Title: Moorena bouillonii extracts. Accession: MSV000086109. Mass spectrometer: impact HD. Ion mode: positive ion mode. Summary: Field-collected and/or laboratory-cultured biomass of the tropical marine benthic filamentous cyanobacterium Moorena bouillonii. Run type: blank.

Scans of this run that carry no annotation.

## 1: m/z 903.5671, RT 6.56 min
(903.5674,89)
(886.5623,21)
(885.5563,28)
(626.2676,40)
(625.2651,100)
(624.2582,15)
(623.2502,16)
(608.2595,17)
(607.2534,33)
(606.2433,21)
(605.2383,40)
(581.2771,14)
(566.2466,13)
(565.2432,31)
(539.2565,13)
(538.2562,35)
(537.2484,23)
(503.2403,10)

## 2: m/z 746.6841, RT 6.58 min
(746.6844,100)
(744.6680,15)
(744.5927,2)
(743.7211,5)
(743.6616,3)
(743.5885,3)
(629.6225,2)
(628.6087,7)
(627.6081,24)
(459.1859,3)
(458.1828,8)
(457.1844,2)
(450.2910,2)
(423.2104,2)
(422.2043,4)
(421.2077,4)
(420.2099,6)
(105.0425,2)

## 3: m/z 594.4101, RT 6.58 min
(592.5695,8)
(591.5682,17)
(591.3730,3)
(590.5659,4)
(549.2930,6)
(504.2538,5)
(503.2418,19)
(283.2479,3)
(240.1426,5)
(225.1530,12)
(224.1471,100)
(211.1325,14)
(210.1314,73)
(209.0563,3)
(159.0948,4)
(152.0454,4)
(123.0909,3)
(105.0397,3)

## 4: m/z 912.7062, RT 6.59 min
(912.7056,100)
(799.6178,1)
(673.5231,1)
(672.5170,2)
(638.3066,1)
(637.3010,3)
(621.2735,1)
(617.3978,2)
(616.3935,6)
(591.2596,5)
(577.2836,1)
(503.3082,3)
(489.2886,1)
(479.2693,1)
(376.2020,4)
(366.1812,1)
(262.1274,6)
(224.1467,1)

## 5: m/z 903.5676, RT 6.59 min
(903.5679,82)
(887.5655,10)
(886.5620,22)
(885.5588,23)
(626.2679,37)
(625.2655,100)
(624.2559,16)
(608.2578,11)
(607.2542,30)
(606.2440,17)
(605.2384,31)
(581.2759,17)
(566.2485,10)
(565.2441,31)
(539.2568,13)
(538.2540,35)
(537.2480,24)
(503.2412,11)

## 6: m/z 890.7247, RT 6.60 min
(888.5789,3)
(887.5680,6)
(611.2749,3)
(610.2758,5)
(609.2697,6)
(608.2603,3)
(594.4085,8)
(592.2638,3)
(591.2620,5)
(327.1907,3)
(326.1860,16)
(312.1674,4)
(240.1449,3)
(225.1512,16)
(224.1478,100)
(211.1332,3)
(210.1314,30)
(199.0773,3)

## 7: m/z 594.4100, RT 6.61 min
(592.5716,9)
(591.5656,16)
(549.2795,5)
(503.2349,9)
(481.3230,3)
(284.8002,3)
(283.2511,4)
(279.1785,3)
(240.1459,5)
(225.1500,21)
(224.1481,100)
(211.1339,8)
(210.1308,75)
(209.0545,3)
(166.0652,4)
(137.1060,3)
(122.0730,4)
(105.0420,4)

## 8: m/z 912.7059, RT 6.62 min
(912.7053,100)
(799.6212,1)
(672.5182,2)
(638.2998,1)
(637.3033,5)
(636.2955,1)
(617.3970,2)
(616.3930,6)
(592.2604,2)
(591.2585,5)
(504.3123,1)
(503.3070,4)
(377.2103,1)
(376.2022,4)
(366.1801,1)
(263.1320,1)
(262.1277,7)
(224.1484,1)

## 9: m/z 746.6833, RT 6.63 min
(746.6832,100)
(744.7332,9)
(744.6687,12)
(743.7114,5)
(743.6592,4)
(628.6155,8)
(627.6030,14)
(625.5953,2)
(459.1829,4)
(458.1799,4)
(457.1809,2)
(423.2107,3)
(422.2068,5)
(421.2069,5)
(420.2060,8)
(406.3418,2)
(151.0518,2)
(105.0408,2)

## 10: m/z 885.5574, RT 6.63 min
(885.5580,46)
(611.2733,4)
(610.2728,30)
(609.2707,70)
(608.2650,22)
(607.2537,8)
(594.4078,8)
(592.2622,10)
(591.2595,34)
(559.2311,6)
(550.2552,4)
(549.2485,12)
(531.2374,4)
(326.1853,15)
(312.1689,4)
(225.1509,4)
(224.1480,100)
(210.1312,22)

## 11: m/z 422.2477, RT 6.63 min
(422.2488,24)
(420.2736,4)
(419.2820,5)
(365.1940,5)
(363.1701,4)
(184.8708,5)
(160.1119,8)
(149.0039,4)
(147.0985,5)
(123.0159,5)
(121.0747,4)
(115.1044,16)
(114.0998,100)
(105.0414,8)
(100.0835,12)
(84.0503,4)

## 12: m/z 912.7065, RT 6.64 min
(912.7056,100)
(799.6185,2)
(672.5189,2)
(638.3005,1)
(637.3008,4)
(617.3920,2)
(616.3927,5)
(592.2604,2)
(591.2577,5)
(577.2763,2)
(558.4489,1)
(504.3072,1)
(503.3062,3)
(479.2667,1)
(376.2022,4)
(366.1792,1)
(262.1273,6)
(224.1486,1)

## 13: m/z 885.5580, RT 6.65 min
(885.5580,42)
(611.2816,3)
(610.2722,24)
(609.2708,71)
(608.2603,16)
(607.2585,8)
(594.4128,5)
(592.2607,11)
(591.2613,32)
(559.2322,4)
(550.2528,4)
(549.2479,12)
(531.2385,4)
(326.1853,12)
(225.1510,5)
(224.1481,100)
(210.1318,23)
(199.0785,4)

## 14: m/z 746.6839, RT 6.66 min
(746.6829,100)
(744.7181,13)
(744.6748,13)
(743.7275,8)
(743.6543,5)
(743.6185,3)
(708.4544,2)
(628.6160,6)
(627.6053,15)
(625.5968,4)
(459.1861,4)
(458.1813,9)
(457.1874,3)
(456.1855,2)
(422.2061,7)
(421.2115,4)
(420.2031,10)
(105.0421,2)

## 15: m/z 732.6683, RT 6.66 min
(732.6674,100)
(730.7240,15)
(730.6630,13)
(730.5533,2)
(729.7122,11)
(729.6032,5)
(729.5081,1)
(728.7266,3)
(671.5688,1)
(642.6265,3)
(641.6151,3)
(615.5981,2)
(614.5932,6)
(613.5894,16)
(612.5740,2)
(311.2430,2)
(123.0890,1)
(105.0424,6)

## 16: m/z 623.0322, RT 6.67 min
(623.0317,100)
(558.0145,31)
(541.0063,10)
(540.0040,93)
(477.9858,35)
(475.9902,20)
(457.9782,5)
(455.9828,20)
(415.9671,12)
(413.9701,14)
(393.9639,19)
(353.9465,4)
(351.9511,8)
(333.9405,4)
(331.9435,12)
(291.9270,4)
(289.9314,6)
(269.9240,5)

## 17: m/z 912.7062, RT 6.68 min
(912.7053,100)
(799.6201,1)
(672.5198,2)
(638.3008,1)
(637.3022,3)
(636.2950,1)
(621.2695,1)
(617.3976,2)
(616.3951,6)
(592.2616,1)
(591.2595,5)
(577.2783,1)
(503.3062,3)
(479.2682,1)
(376.2014,3)
(366.1796,1)
(263.1304,1)
(262.1288,6)

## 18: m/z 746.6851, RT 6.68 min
(746.6835,100)
(744.7419,7)
(744.6647,19)
(743.7252,6)
(743.6368,3)
(742.7346,3)
(704.6301,2)
(656.6425,2)
(628.6075,8)
(627.6052,16)
(625.5875,2)
(458.1817,7)
(457.1840,4)
(423.2066,4)
(422.2034,6)
(421.2083,5)
(420.2048,6)
(406.3371,2)

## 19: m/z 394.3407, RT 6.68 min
(394.3397,100)
(392.2813,2)
(391.2780,1)
(324.2531,2)
(323.2496,4)
(322.2406,3)
(282.2162,1)
(209.0582,1)
(148.9999,5)
(135.0737,1)
(134.0707,11)
(105.0423,1)

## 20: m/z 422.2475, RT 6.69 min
(422.2468,17)
(365.1808,4)
(338.2944,6)
(251.1122,5)
(195.0775,5)
(179.0487,4)
(160.1103,10)
(121.0368,4)
(115.1032,8)
(114.1004,100)
(109.0367,5)
(105.0402,11)
(100.0811,7)
(95.0577,5)

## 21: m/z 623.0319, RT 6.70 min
(623.0315,100)
(558.0151,28)
(541.0062,9)
(540.0038,88)
(478.9832,4)
(477.9850,36)
(475.9894,21)
(457.9778,5)
(455.9836,18)
(415.9668,13)
(413.9704,13)
(393.9652,21)
(353.9467,4)
(351.9514,7)
(331.9447,10)
(290.9152,4)
(289.9315,7)
(269.9234,4)

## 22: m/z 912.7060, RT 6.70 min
(912.7054,100)
(869.5620,1)
(799.6220,2)
(672.5195,2)
(638.3047,1)
(637.2992,5)
(636.2957,1)
(621.2712,2)
(617.3948,2)
(616.3933,5)
(592.2606,1)
(591.2593,7)
(577.2817,2)
(503.3066,3)
(376.2046,3)
(366.1814,1)
(262.1279,6)
(224.1481,1)

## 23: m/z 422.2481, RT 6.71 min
(422.2477,27)
(378.2948,5)
(338.2899,6)
(249.0950,6)
(209.0622,8)
(177.0664,6)
(160.1096,9)
(121.0755,5)
(115.1051,13)
(114.1003,100)
(100.0835,12)

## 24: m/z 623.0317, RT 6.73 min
(623.0313,100)
(558.0153,29)
(541.0079,9)
(540.0041,88)
(477.9853,33)
(475.9895,22)
(457.9783,6)
(455.9836,16)
(415.9673,13)
(413.9704,13)
(393.9642,21)
(373.9576,4)
(351.9511,7)
(333.9395,5)
(331.9438,11)
(289.9315,6)
(269.9227,5)
(125.9657,4)

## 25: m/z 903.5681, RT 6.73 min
(903.5671,88)
(886.5612,17)
(885.5560,26)
(627.2704,9)
(626.2688,39)
(625.2653,100)
(624.2576,12)
(608.2581,8)
(607.2540,21)
(606.2473,12)
(605.2392,10)
(581.2766,16)
(566.2475,12)
(565.2430,31)
(539.2589,13)
(538.2558,36)
(537.2476,22)
(503.2413,12)

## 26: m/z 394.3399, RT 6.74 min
(394.3398,100)
(392.2782,3)
(323.2509,4)
(322.2437,5)
(150.0040,1)
(149.0004,3)
(134.0714,12)
(123.0169,2)

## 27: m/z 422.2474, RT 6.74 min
(422.2468,14)
(420.2623,4)
(338.2999,3)
(321.1418,4)
(148.9998,4)
(115.1045,12)
(114.1007,100)
(100.0833,12)
(81.0369,4)

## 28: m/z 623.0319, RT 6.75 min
(623.0316,100)
(558.0140,28)
(541.0068,10)
(540.0040,84)
(477.9859,31)
(475.9908,20)
(457.9789,5)
(455.9829,15)
(415.9663,12)
(413.9711,13)
(395.9587,4)
(393.9635,19)
(373.9557,4)
(351.9517,8)
(331.9446,11)
(291.9274,4)
(289.9319,6)
(287.9353,4)

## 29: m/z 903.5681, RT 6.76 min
(903.5676,89)
(886.5583,17)
(885.5565,25)
(627.2698,8)
(626.2689,41)
(625.2657,100)
(624.2581,11)
(607.2549,20)
(606.2449,9)
(605.2402,11)
(581.2748,14)
(566.2488,15)
(565.2432,33)
(539.2582,12)
(538.2546,35)
(537.2468,21)
(521.2521,8)
(503.2415,12)

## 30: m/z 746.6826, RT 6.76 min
(746.6835,100)
(744.7292,9)
(744.6672,13)
(743.7309,8)
(743.6531,2)
(743.5963,3)
(663.5303,2)
(656.6463,3)
(628.6153,6)
(627.6075,15)
(625.5861,2)
(458.1821,5)
(457.1891,2)
(422.2068,5)
(421.2074,6)
(420.2076,5)
(311.2522,2)
(301.0453,3)
